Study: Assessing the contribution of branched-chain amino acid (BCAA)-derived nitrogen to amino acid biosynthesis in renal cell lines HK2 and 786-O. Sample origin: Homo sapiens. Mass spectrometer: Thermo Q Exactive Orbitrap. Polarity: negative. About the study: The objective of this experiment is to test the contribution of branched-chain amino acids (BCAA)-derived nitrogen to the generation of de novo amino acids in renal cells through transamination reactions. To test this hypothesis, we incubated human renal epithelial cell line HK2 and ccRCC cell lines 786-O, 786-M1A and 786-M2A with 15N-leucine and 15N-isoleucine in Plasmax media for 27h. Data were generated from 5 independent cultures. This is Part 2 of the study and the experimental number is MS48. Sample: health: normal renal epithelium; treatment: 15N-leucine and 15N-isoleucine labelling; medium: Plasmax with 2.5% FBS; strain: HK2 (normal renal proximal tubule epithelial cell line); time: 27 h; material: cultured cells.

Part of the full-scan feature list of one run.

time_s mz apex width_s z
636 146.034 4.2e5 10 -
636 146.058 3.8e5 9 -
636 488.161 1.5e5 17 -
636 519.074 7.6e4 10 -
638 316.076 1.0e6 14 -
638 202.003 6.7e5 16 -
638 337.062 4.5e5 13 -
638 234.978 2.2e5 7 -
638 203.000 2.1e5 6 -
638 265.082 1.5e5 11 -
638 145.050 1.4e5 10 -
638 398.985 6.8e4 10 -
638 317.074 6.0e4 9 -
639 146.036 5.3e5 14 -
639 497.092 4.9e5 10 1
639 204.051 4.2e5 13 -
639 293.099 4.0e5 14 -
639 146.032 3.9e5 9 -
639 232.059 3.2e5 11 -
639 331.045 2.6e5 9 -
639 249.149 1.6e5 19 -
639 357.134 1.6e5 10 -
639 332.042 1.3e5 9 -
639 242.103 7.1e4 11 -
639 379.977 6.7e4 9 -
640 125.900 4.4e5 15 -
640 397.987 2.7e5 13 -
640 208.020 1.9e5 21 -
640 134.047 1.5e5 23 -
640 359.044 1.2e5 11 -
641 146.065 9.8e5 6 -
641 191.019 7.6e5 23 -
641 521.131 6.7e5 11 1
641 245.970 5.9e5 18 -
641 267.072 3.6e5 13 -
641 183.970 2.8e5 14 -
641 294.096 1.7e5 16 -
641 157.086 1.6e5 23 -
641 184.001 1.3e5 15 -
641 100.040 1.2e5 19 -
641 335.074 1.1e5 9 -
641 102.066 1.1e5 9 -
643 383.083 4.6e5 10 -
643 262.069 2.8e5 10 -
643 215.960 2.3e5 8 -
643 243.061 1.8e5 6 -
643 465.990 1.3e5 8 -
643 246.968 1.3e5 15 -
643 565.095 1.2e5 6 -
643 506.097 9.9e4 9 -
643 240.143 9.0e4 18 -
643 155.071 5.9e4 15 -
644 129.092 6.6e5 44 -
644 146.055 4.1e5 16 -
644 302.099 3.3e5 9 -
644 361.101 3.0e5 8 -
644 80.965 2.9e5 109 -
644 201.981 1.8e5 16 -
644 384.080 1.3e5 6 -
644 316.085 1.1e5 10 -
644 171.847 1.0e5 13 -
644 211.133 9.7e4 9 -
645 320.010 7.2e5 13 -
645 103.999 6.9e5 44 -
645 125.900 5.3e5 8 -
645 147.029 3.5e5 6 -
645 471.104 2.4e5 10 -
645 321.007 2.1e5 11 -
645 429.103 2.1e5 9 -
645 405.065 1.5e5 9 -
645 146.056 1.5e5 6 -
645 195.905 1.4e5 10 -
645 146.095 1.4e5 8 -
645 205.832 1.2e5 20 -
645 78.957 1.0e5 6 -
646 388.013 4.1e5 9 -
646 225.099 2.9e5 10 -
646 684.083 2.7e5 14 1
646 215.045 2.2e5 12 -
646 543.113 1.8e5 13 -
646 133.014 1.2e5 13 -
646 451.086 1.2e5 8 -
646 146.058 1.2e5 6 -
646 223.028 1.1e5 6 -
646 172.025 9.6e4 6 -
646 140.011 7.7e4 10 -
646 166.022 7.0e4 5 -
648 236.030 6.5e5 12 -
648 157.050 1.1e5 5 -
648 562.034 9.4e4 13 -
648 78.958 9.3e4 10 -
648 318.021 9.2e4 9 -
648 184.061 8.3e4 15 -
648 270.005 8.0e4 5 -
648 116.071 7.6e4 8 -
648 214.079 7.3e4 9 -
648 199.133 7.1e4 8 -
649 90.971 1.0e6 36 -
649 121.040 5.2e5 23 -
649 114.936 1.7e5 9 -
649 235.953 1.4e5 5 -
649 240.044 1.0e5 8 -
649 214.015 8.0e4 5 -
649 149.060 7.2e4 9 -
650 301.064 3.7e5 15 -
650 94.038 2.0e5 296 -
650 203.834 1.2e5 9 -
650 155.107 1.1e5 21 -
650 216.830 9.2e4 6 -
650 116.934 8.4e4 17 -
652 89.037 4.9e5 6 -
652 302.061 2.2e5 8 -
652 177.047 1.2e5 18 -
652 86.025 1.1e5 17 -
652 174.079 9.0e4 15 -
652 173.999 6.9e4 17 -
653 174.030 5.4e5 19 -
653 174.014 4.1e5 9 -
653 369.067 1.7e5 11 -
653 99.045 1.5e5 87 -
653 174.954 8.4e4 9 -
654 125.900 4.7e5 10 -
654 115.016 4.1e5 14 -
654 132.014 2.2e5 19 -
654 371.070 1.6e5 6 -
654 223.133 1.3e5 24 -
654 132.039 7.8e4 17 -
655 155.009 4.4e5 13 -
655 196.022 3.5e5 13 -
655 113.037 1.3e5 8 -
655 167.057 1.1e5 25 -
655 483.077 1.0e5 9 -
657 156.030 9.9e5 14 1
657 112.040 7.7e5 18 1
657 273.965 4.2e5 11 -
657 152.035 2.5e5 609 -
657 349.088 1.8e5 9 -
657 330.056 1.6e5 12 -
657 207.102 1.3e5 75 -
657 155.015 1.2e5 8 -
657 310.028 5.6e4 8 -
658 174.046 1.0e6 12 -
658 288.046 6.9e5 13 -
658 174.015 5.6e5 10 1
658 329.060 4.3e5 10 -
658 187.987 3.4e5 13 -
658 194.004 2.1e5 14 -
658 309.031 2.0e5 10 -
658 115.920 1.8e5 19 -
658 231.955 1.7e5 9 -
658 175.061 1.6e5 13 -
658 442.068 1.5e5 9 -
658 160.061 1.5e5 15 -
658 331.013 1.3e5 13 -
658 265.067 1.1e5 9 -
658 94.030 1.1e5 54 -
658 117.055 9.2e4 14 -
659 174.064 8.6e5 6 -
659 121.029 8.6e5 23 -
659 85.029 3.3e5 168 -
659 174.052 3.1e5 11 -
659 96.009 2.6e5 122 -
659 98.967 2.2e5 22 -
659 132.015 1.7e5 10 -
659 216.012 1.1e5 8 -
660 132.025 3.1e5 19 -
660 107.050 1.6e5 91 -
660 196.070 1.5e5 10 -
660 197.019 9.6e4 13 -
662 305.995 3.3e5 10 -
662 272.053 2.3e5 10 -
662 383.972 1.8e5 11 -
662 157.027 1.7e5 17 -
662 382.549 1.6e5 17 -
662 190.017 1.5e5 13 -
662 425.982 1.2e5 8 -
662 173.008 7.9e4 6 -
662 96.993 7.1e4 13 -
663 174.062 3.7e5 10 -
663 98.024 3.1e5 265 -
663 76.970 2.9e5 43 -
663 198.954 1.6e5 56 -
663 99.926 1.0e5 42 -
663 259.976 9.5e4 10 -
663 115.023 8.8e4 14 -
663 141.923 5.9e4 34 -
664 114.056 5.4e5 53 -
664 125.900 4.0e5 15 -
664 127.897 1.9e5 54 -
664 135.971 1.7e5 14 -
664 178.814 1.7e5 6 -
664 611.143 1.6e5 5 -
664 468.128 7.6e4 6 -
664 256.236 7.0e4 69 -
664 176.817 6.9e4 5 -
664 175.024 5.8e4 10 -
666 116.928 6.6e5 8 -
666 129.032 2.0e5 16 -
666 78.959 1.4e5 6 -
666 217.082 1.2e5 9 -
